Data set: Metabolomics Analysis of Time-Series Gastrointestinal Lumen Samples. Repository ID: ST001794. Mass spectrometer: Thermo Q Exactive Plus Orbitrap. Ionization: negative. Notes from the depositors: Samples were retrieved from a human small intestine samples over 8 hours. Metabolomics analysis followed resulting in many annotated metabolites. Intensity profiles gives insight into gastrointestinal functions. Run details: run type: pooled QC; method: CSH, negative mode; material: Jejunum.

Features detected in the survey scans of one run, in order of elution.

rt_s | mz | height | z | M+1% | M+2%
455 | 655.5504 | 5.1e5 | 1 | 42 | -
455 | 631.5059 | 2.8e5 | 1 | 55 | 21
455 | 212.0960 | 2.3e5 | - | - | -
455 | 140.9853 | 1.5e5 | - | - | -
455 | 557.4925 | 1.3e5 | - | - | -
455 | 218.9626 | 1.0e5 | - | - | -
456 | 115.9192 | 1.4e5 | - | - | -
456 | 141.0472 | 1.2e5 | - | - | -
456 | 215.0811 | 1.1e5 | - | - | -
456 | 118.9680 | 1.0e5 | - | - | -
456 | 287.9934 | 1.2e5 | - | - | -
456 | 288.0298 | 9.6e4 | - | - | -
456 | 213.0152 | 9.2e4 | - | - | -
456 | 135.0343 | 2.5e5 | - | - | -
457 | 186.1124 | 1.1e5 | - | - | -
458 | 396.9296 | 1.9e5 | - | - | -
458 | 492.3608 | 1.6e5 | - | - | -
458 | 439.2823 | 1.5e5 | - | - | -
458 | 212.1269 | 8.1e5 | - | - | -
458 | 657.5215 | 6.5e5 | 1 | 66 | 38
458 | 325.1832 | 2.0e5 | - | - | -
458 | 508.3482 | 1.3e5 | - | - | -
458 | 256.0820 | 9.9e4 | - | - | -
459 | 667.5513 | 2.5e5 | 1 | 26 | -
459 | 819.6380 | 1.1e5 | - | - | -
459 | 447.2168 | 9.9e4 | - | - | -
460 | 683.5380 | 1.3e5 | - | - | -
460 | 212.0449 | 1.1e5 | - | - | -
460 | 707.5819 | 2.2e5 | 1 | 54 | -
461 | 215.0808 | 9.6e4 | - | - | -
461 | 135.0344 | 2.6e5 | - | - | -
461 | 121.0279 | 1.3e5 | - | - | -
462 | 194.9874 | 1.1e5 | - | - | -
462 | 159.9775 | 1.0e5 | - | - | -
462 | 706.6349 | 1.5e5 | 1 | 38 | -
463 | 682.5914 | 2.8e5 | 1 | 68 | 49
463 | 619.4601 | 1.6e5 | - | - | -
463 | 316.9836 | 1.3e5 | - | - | -
463 | 680.6185 | 2.0e5 | - | - | -
463 | 334.1057 | 1.1e5 | - | - | -
463 | 215.0809 | 1.1e5 | - | - | -
463 | 227.2007 | 1.0e5 | - | - | -
463 | 336.9631 | 1.4e5 | - | - | -
464 | 137.0260 | 1.7e5 | - | - | -
464 | 116.9269 | 1.2e5 | - | - | -
464 | 656.5743 | 4.5e5 | 1 | 52 | 28
464 | 718.6104 | 1.6e5 | - | - | -
465 | 148.1116 | 1.6e5 | - | - | -
465 | 212.1342 | 6.2e5 | - | - | -
465 | 199.1693 | 1.4e5 | - | - | -
465 | 215.0087 | 1.4e5 | - | - | -
465 | 345.0150 | 1.1e5 | - | - | -
465 | 215.0811 | 1.0e5 | - | - | -
465 | 211.2260 | 2.6e5 | - | - | -
465 | 418.9117 | 1.6e5 | - | - | -
465 | 681.6215 | 1.1e5 | - | - | -
465 | 508.9353 | 1.1e5 | - | - | -
466 | 707.5976 | 1.4e5 | - | - | -
466 | 483.3263 | 1.2e5 | - | - | -
466 | 412.9167 | 1.1e5 | - | - | -
467 | 288.9078 | 1.4e5 | - | - | -
467 | 213.0882 | 1.3e5 | - | - | -
467 | 708.6006 | 1.2e5 | - | - | -
467 | 577.4133 | 2.3e5 | - | - | -
467 | 116.9709 | 2.1e5 | - | - | -
467 | 492.3604 | 1.5e5 | - | - | -
468 | 300.9109 | 1.1e5 | - | - | -
468 | 682.5895 | 1.3e5 | - | - | -
469 | 212.0479 | 1.7e5 | - | - | -
469 | 578.4150 | 1.1e5 | - | - | -
469 | 135.0343 | 2.2e5 | - | - | -
469 | 549.5603 | 1.3e5 | - | - | -
469 | 412.9168 | 1.0e5 | - | - | -
470 | 213.0221 | 1.5e5 | - | - | -
470 | 114.9347 | 1.0e5 | - | - | -
471 | 508.3478 | 9.7e4 | - | - | -
471 | 240.9446 | 1.5e5 | - | - | -
471 | 233.9231 | 1.4e5 | - | - | -
471 | 155.9455 | 1.4e5 | - | - | -
472 | 445.2202 | 2.0e5 | - | - | -
473 | 215.0811 | 9.3e4 | - | - | -
473 | 212.1342 | 7.3e5 | - | - | -
473 | 212.0517 | 2.4e5 | - | - | -
473 | 212.0995 | 2.3e5 | - | - | -
473 | 262.9263 | 1.4e5 | - | - | -
473 | 398.9858 | 1.1e5 | - | - | -
474 | 135.0343 | 2.1e5 | - | - | -
475 | 440.9968 | 1.4e5 | - | - | -
475 | 137.0260 | 1.8e5 | - | - | -
475 | 212.0480 | 1.5e5 | - | - | -
475 | 359.1525 | 1.2e5 | - | - | -
475 | 135.0343 | 2.3e5 | - | - | -
475 | 291.0430 | 1.5e5 | - | - | -
475 | 334.1058 | 1.2e5 | - | - | -
475 | 264.0157 | 1.1e5 | - | - | -
476 | 211.2261 | 2.3e5 | - | - | -
477 | 658.5891 | 1.3e5 | - | - | -
477 | 138.0181 | 1.4e5 | - | - | -
477 | 819.6374 | 1.1e5 | - | - | -
477 | 447.2168 | 9.6e4 | - | - | -
477 | 374.8936 | 9.4e4 | - | - | -
480 | 137.0259 | 1.7e5 | - | - | -
480 | 875.6361 | 1.2e5 | - | - | -
480 | 212.1271 | 1.0e6 | - | - | -
480 | 215.0806 | 1.2e5 | - | - | -
481 | 440.9478 | 1.4e5 | - | - | -
481 | 418.9660 | 1.1e5 | - | - | -
481 | 463.0106 | 1.1e5 | - | - | -
481 | 873.6367 | 1.9e5 | 1 | 60 | -
482 | 135.0341 | 2.3e5 | - | - | -
482 | 213.1325 | 1.5e5 | - | - | -
482 | 897.6800 | 1.4e5 | 1 | 39 | -
482 | 212.1100 | 1.3e5 | - | - | -
482 | 137.0260 | 1.9e5 | - | - | -
482 | 672.5890 | 1.1e5 | - | - | -
482 | 256.0821 | 1.1e5 | - | - | -
483 | 215.0807 | 1.0e5 | - | - | -
484 | 694.6336 | 1.5e5 | 1 | 36 | -
484 | 440.9961 | 1.5e5 | - | - | -
484 | 670.5900 | 2.3e5 | - | - | -
484 | 212.0139 | 9.1e5 | - | - | -
484 | 212.0550 | 4.1e5 | - | - | -
484 | 344.9293 | 1.7e5 | - | - | -
485 | 116.9709 | 2.2e5 | - | - | -
485 | 220.0190 | 1.4e5 | - | - | -
486 | 212.0482 | 2.2e5 | - | - | -
486 | 256.9558 | 1.2e5 | - | - | -
486 | 212.9266 | 3.3e5 | - | - | -
486 | 137.0259 | 1.9e5 | - | - | -
486 | 316.1031 | 1.7e5 | - | - | -
486 | 854.7076 | 1.1e5 | - | - | -
486 | 211.2261 | 2.7e5 | - | - | -
486 | 226.0896 | 1.4e5 | - | - | -
487 | 212.0960 | 3.1e5 | - | - | -
487 | 233.9230 | 1.5e5 | - | - | -
487 | 212.0444 | 1.2e5 | - | - | -
487 | 890.6842 | 1.1e5 | - | - | -
487 | 292.9451 | 1.1e5 | - | - | -
487 | 181.0079 | 1.1e5 | - | - | -
488 | 914.7283 | 1.7e5 | - | - | -
488 | 891.6862 | 1.1e5 | - | - | -
488 | 620.4620 | 1.1e5 | - | - | -
488 | 256.0820 | 1.1e5 | - | - | -
489 | 139.0055 | 3.7e5 | - | - | -
490 | 141.0459 | 1.8e5 | - | - | -
490 | 215.0810 | 1.2e5 | - | - | -
490 | 297.9965 | 1.1e5 | - | - | -
491 | 819.6374 | 1.2e5 | - | - | -
491 | 777.5909 | 1.1e5 | - | - | -
491 | 492.3604 | 1.9e5 | - | - | -
491 | 439.2824 | 1.6e5 | - | - | -
491 | 213.1328 | 1.5e5 | - | - | -
491 | 482.3318 | 1.3e5 | - | - | -
491 | 115.9191 | 1.2e5 | - | - | -
491 | 445.3525 | 9.8e4 | - | - | -
492 | 135.0343 | 2.4e5 | - | - | -
492 | 669.5659 | 1.2e5 | 1 | 38 | -
493 | 659.5374 | 3.2e5 | 1 | 47 | 22
493 | 137.0259 | 1.7e5 | - | - | -
493 | 213.0198 | 1.5e5 | - | - | -
493 | 448.9956 | 1.2e5 | - | - | -
493 | 683.5816 | 8.4e5 | 1 | 44 | -
493 | 156.9420 | 1.3e5 | - | - | -
494 | 211.2269 | 2.4e5 | - | - | -
494 | 322.9474 | 1.2e5 | - | - | -
495 | 139.0055 | 3.2e5 | - | - | -
495 | 508.9351 | 1.3e5 | - | - | -
495 | 282.2511 | 1.7e5 | - | - | -
495 | 292.9451 | 1.1e5 | - | - | -
496 | 137.0258 | 1.9e5 | - | - | -
496 | 213.1364 | 1.4e5 | - | - | -
496 | 344.1345 | 1.5e5 | - | - | -
497 | 709.5972 | 1.7e5 | 1 | 41 | -
497 | 248.9962 | 1.1e5 | - | - | -
497 | 176.9823 | 1.4e5 | - | - | -
498 | 306.0256 | 1.2e5 | - | - | -
498 | 137.0259 | 1.9e5 | - | - | -
498 | 284.2668 | 1.5e5 | - | - | -
498 | 447.2171 | 1.2e5 | - | - | -
499 | 141.0466 | 1.6e5 | - | - | -
500 | 212.0206 | 1.0e6 | - | - | -
501 | 129.0541 | 1.1e5 | - | - | -
501 | 686.6044 | 1.0e5 | - | - | -
501 | 211.2257 | 2.4e5 | - | - | -
501 | 212.0478 | 2.0e5 | - | - | -
501 | 146.9644 | 1.2e5 | - | - | -
502 | 684.6054 | 2.8e5 | - | - | -
502 | 215.0810 | 1.1e5 | - | - | -
503 | 448.9956 | 1.3e5 | - | - | -
503 | 708.6498 | 1.8e5 | - | - | -
503 | 685.6088 | 1.4e5 | - | - | -
504 | 287.9935 | 1.5e5 | - | - | -
504 | 404.8962 | 1.2e5 | - | - | -
504 | 137.0259 | 1.9e5 | - | - | -
504 | 212.0210 | 7.0e5 | - | - | -
504 | 212.1061 | 9.4e4 | - | - | -
505 | 849.6356 | 1.5e5 | - | - | -
505 | 139.0055 | 2.9e5 | - | - | -
505 | 141.0087 | 1.7e5 | - | - | -
505 | 873.6814 | 1.3e5 | - | - | -
505 | 137.0260 | 1.8e5 | - | - | -
505 | 233.9231 | 1.8e5 | - | - | -
505 | 420.3219 | 1.3e5 | - | - | -
506 | 226.0898 | 1.3e5 | - | - | -
506 | 141.0453 | 1.7e5 | - | - | -
506 | 227.2007 | 9.7e4 | - | - | -
507 | 215.0812 | 1.0e5 | - | - | -
507 | 135.0343 | 2.6e5 | - | - | -
508 | 140.9855 | 2.0e5 | - | - | -
508 | 220.0191 | 1.5e5 | - | - | -
508 | 141.0219 | 1.6e5 | - | - | -
509 | 899.6971 | 1.9e5 | - | - | -
509 | 316.9836 | 1.3e5 | - | - | -
510 | 875.6518 | 2.1e5 | 1 | 52 | -
510 | 900.7007 | 1.1e5 | - | - | -
510 | 212.9273 | 2.8e5 | - | - | -
510 | 211.2252 | 2.8e5 | - | - | -
510 | 426.9321 | 1.8e5 | - | - | -
510 | 269.0877 | 1.4e5 | - | - | -
511 | 213.1326 | 1.5e5 | - | - | -
512 | 118.0283 | 2.2e5 | - | - | -
512 | 379.2674 | 1.4e5 | - | - | -
512 | 239.0949 | 1.1e5 | - | - | -
512 | 213.1358 | 1.6e5 | - | - | -
513 | 374.8935 | 1.3e5 | - | - | -
513 | 352.9769 | 1.2e5 | - | - | -
513 | 286.1108 | 9.8e4 | - | - | -
514 | 181.0080 | 1.3e5 | - | - | -
514 | 686.6208 | 1.1e5 | - | - | -
514 | 227.2007 | 1.1e5 | - | - | -
514 | 116.9709 | 2.6e5 | - | - | -
514 | 135.0343 | 2.1e5 | - | - | -
514 | 439.2824 | 2.0e5 | - | - | -
514 | 394.2617 | 1.2e5 | - | - | -
515 | 137.0260 | 2.2e5 | - | - | -
515 | 155.9455 | 1.8e5 | - | - | -
516 | 292.9452 | 1.0e5 | - | - | -
516 | 242.9845 | 1.1e5 | - | - | -
517 | 135.0344 | 2.1e5 | - | - | -
517 | 212.0207 | 8.9e5 | - | - | -
518 | 370.8675 | 1.2e5 | - | - | -
518 | 215.0088 | 1.8e5 | - | - | -
519 | 619.4603 | 2.7e5 | 1 | 49 | -
519 | 135.0344 | 2.1e5 | - | - | -
519 | 143.1062 | 3.5e5 | - | - | -
519 | 137.0259 | 2.0e5 | - | - | -
519 | 306.0256 | 1.4e5 | - | - | -
519 | 248.9962 | 9.6e4 | - | - | -
520 | 412.9168 | 1.3e5 | - | - | -
520 | 116.9269 | 1.2e5 | - | - | -
520 | 420.3221 | 1.1e5 | - | - | -
520 | 591.6073 | 1.1e5 | - | - | -
521 | 256.0820 | 1.2e5 | - | - | -
521 | 140.9856 | 2.1e5 | - | - | -
521 | 334.1057 | 1.3e5 | - | - | -
522 | 213.0203 | 1.6e5 | - | - | -
522 | 121.0279 | 1.5e5 | - | - | -
522 | 156.9795 | 1.4e5 | - | - | -
522 | 139.0055 | 4.3e5 | - | - | -
522 | 404.8961 | 1.4e5 | - | - | -
522 | 297.9967 | 1.3e5 | - | - | -
523 | 143.1062 | 3.2e5 | - | - | -
523 | 211.0662 | 1.1e5 | - | - | -
523 | 148.1116 | 1.7e5 | - | - | -
524 | 212.0998 | 1.6e5 | - | - | -
524 | 215.0814 | 1.2e5 | - | - | -
524 | 777.5905 | 1.4e5 | - | - | -
524 | 274.9709 | 1.0e5 | - | - | -
525 | 819.6384 | 1.8e5 | - | - | -
525 | 213.1354 | 1.6e5 | - | - | -
525 | 483.3265 | 1.3e5 | - | - | -
525 | 235.9786 | 1.1e5 | - | - | -
526 | 135.0343 | 2.2e5 | - | - | -
526 | 379.2674 | 1.3e5 | - | - | -
526 | 394.2869 | 1.2e5 | - | - | -
527 | 141.0467 | 1.9e5 | - | - | -
527 | 213.0226 | 1.3e5 | - | - | -
527 | 383.1736 | 1.1e5 | - | - | -
527 | 212.9268 | 2.4e5 | - | - | -
527 | 211.2260 | 2.2e5 | - | - | -
529 | 143.1062 | 3.2e5 | - | - | -
529 | 240.9446 | 1.5e5 | - | - | -
529 | 126.0909 | 1.4e5 | - | - | -
529 | 115.9192 | 1.4e5 | - | - | -
529 | 215.0813 | 1.3e5 | - | - | -
529 | 414.8863 | 1.3e5 | - | - | -
529 | 809.6446 | 1.2e5 | - | - | -
530 | 157.0105 | 1.0e5 | - | - | -
530 | 297.1522 | 1.3e5 | - | - | -
531 | 213.0890 | 1.7e5 | - | - | -
531 | 820.6409 | 1.2e5 | - | - | -
532 | 212.1341 | 8.3e5 | - | - | -
532 | 135.0342 | 2.4e5 | - | - | -
534 | 316.9834 | 1.9e5 | - | - | -
534 | 344.9782 | 1.8e5 | - | - | -
534 | 310.9014 | 1.6e5 | - | - | -
534 | 159.9775 | 9.4e4 | - | - | -
535 | 262.9264 | 1.2e5 | - | - | -
535 | 523.0000 | 1.1e5 | - | - | -
535 | 141.0457 | 2.1e5 | - | - | -
535 | 141.0088 | 1.8e5 | - | - | -
535 | 388.0288 | 1.1e5 | - | - | -
535 | 141.0104 | 1.9e5 | - | - | -
535 | 239.0949 | 1.2e5 | - | - | -
536 | 234.9199 | 2.0e5 | - | - | -
537 | 469.0278 | 1.5e5 | - | - | -
537 | 508.9353 | 1.4e5 | - | - | -
537 | 136.9896 | 1.2e5 | - | - | -
538 | 137.0260 | 3.1e5 | - | - | -
538 | 344.1345 | 2.0e5 | - | - | -
538 | 213.1337 | 1.6e5 | - | - | -
538 | 148.1117 | 1.4e5 | - | - | -
538 | 129.0542 | 1.1e5 | - | - | -
538 | 387.0614 | 1.0e5 | - | - | -
538 | 143.1062 | 3.6e5 | - | - | -
539 | 279.2319 | 1.6e5 | - | - | -
539 | 211.0661 | 1.1e5 | - | - | -
539 | 157.0855 | 1.7e5 | - | - | -
540 | 135.0342 | 2.4e5 | - | - | -
540 | 137.0259 | 2.1e5 | - | - | -
541 | 292.8906 | 1.9e5 | - | - | -
542 | 220.0191 | 1.4e5 | - | - | -
543 | 141.0102 | 2.2e5 | - | - | -
543 | 233.9231 | 1.7e5 | - | - | -
543 | 137.0260 | 2.1e5 | - | - | -
543 | 434.3370 | 1.6e5 | - | - | -
543 | 374.0130 | 1.3e5 | - | - | -
543 | 820.6404 | 1.2e5 | - | - | -
543 | 394.2866 | 1.2e5 | - | - | -
543 | 139.0054 | 3.6e5 | - | - | -
543 | 211.2262 | 2.7e5 | - | - | -
543 | 311.1679 | 2.2e5 | - | - | -
544 | 141.0459 | 2.2e5 | - | - | -
544 | 212.0517 | 3.1e5 | - | - | -
544 | 212.0449 | 1.2e5 | - | - | -
544 | 212.1069 | 9.2e4 | - | - | -
545 | 154.9947 | 1.1e5 | - | - | -
545 | 135.0344 | 2.6e5 | - | - | -
545 | 212.0960 | 2.4e5 | - | - | -
545 | 212.0484 | 1.8e5 | - | - | -
545 | 486.8988 | 1.3e5 | - | - | -
545 | 370.8675 | 1.2e5 | - | - | -
545 | 274.9709 | 1.0e5 | - | - | -
546 | 213.1316 | 1.2e5 | - | - | -
546 | 292.9451 | 1.1e5 | - | - | -
546 | 215.0811 | 1.0e5 | - | - | -
546 | 116.9709 | 3.0e5 | - | - | -
546 | 374.8934 | 1.2e5 | - | - | -
547 | 141.0517 | 2.5e5 | - | - | -
547 | 212.1343 | 6.4e5 | - | - | -
548 | 382.9141 | 1.3e5 | - | - | -
548 | 464.9172 | 1.2e5 | - | - | -
548 | 232.9783 | 1.8e5 | - | - | -
548 | 284.2669 | 1.8e5 | - | - | -
549 | 297.9967 | 1.0e5 | - | - | -
550 | 139.0055 | 3.0e5 | - | - | -
550 | 143.0197 | 2.7e5 | - | - | -
550 | 820.6401 | 1.5e5 | - | - | -
550 | 322.9475 | 1.2e5 | - | - | -
550 | 507.3738 | 1.8e5 | - | - | -
550 | 256.9562 | 1.2e5 | - | - | -
551 | 404.8959 | 1.4e5 | - | - | -
551 | 777.5903 | 1.2e5 | - | - | -
551 | 214.0801 | 8.9e5 | - | - | -
551 | 373.0458 | 1.1e5 | - | - | -
552 | 126.0909 | 1.2e5 | - | - | -
552 | 135.0343 | 2.8e5 | - | - | -
552 | 336.9086 | 2.2e5 | - | - | -
552 | 217.0065 | 1.0e5 | - | - | -
552 | 213.0143 | 1.3e5 | - | - | -
552 | 215.0799 | 9.4e4 | - | - | -
553 | 137.0260 | 2.5e5 | - | - | -
553 | 217.0380 | 1.6e5 | - | - | -
553 | 522.9990 | 1.1e5 | - | - | -
554 | 212.9260 | 3.0e5 | - | - | -
554 | 211.2268 | 2.9e5 | - | - | -
554 | 141.0088 | 2.0e5 | - | - | -
555 | 213.0185 | 1.4e5 | - | - | -
556 | 445.2203 | 1.6e5 | - | - | -
556 | 288.9080 | 1.1e5 | - | - | -
556 | 482.9847 | 1.1e5 | - | - | -
556 | 316.9768 | 1.1e5 | - | - | -
556 | 146.9644 | 1.0e5 | - | - | -
556 | 316.1031 | 2.2e5 | - | - | -
556 | 212.0467 | 1.6e5 | - | - | -
556 | 213.1347 | 1.6e5 | - | - | -
556 | 212.1029 | 1.5e5 | - | - | -
557 | 470.2668 | 1.2e5 | - | - | -
557 | 212.0959 | 2.2e5 | - | - | -
558 | 344.1346 | 1.9e5 | - | - | -
558 | 224.0222 | 1.2e5 | - | - | -
558 | 297.1520 | 1.1e5 | - | - | -
559 | 212.9261 | 3.1e5 | - | - | -
559 | 211.2269 | 2.9e5 | - | - | -
559 | 212.0219 | 2.9e5 | - | - | -
559 | 214.0801 | 8.4e5 | - | - | -
560 | 426.9810 | 1.7e5 | - | - | -
560 | 507.3743 | 1.8e5 | - | - | -
560 | 137.0259 | 2.0e5 | - | - | -
560 | 388.0285 | 1.6e5 | - | - | -
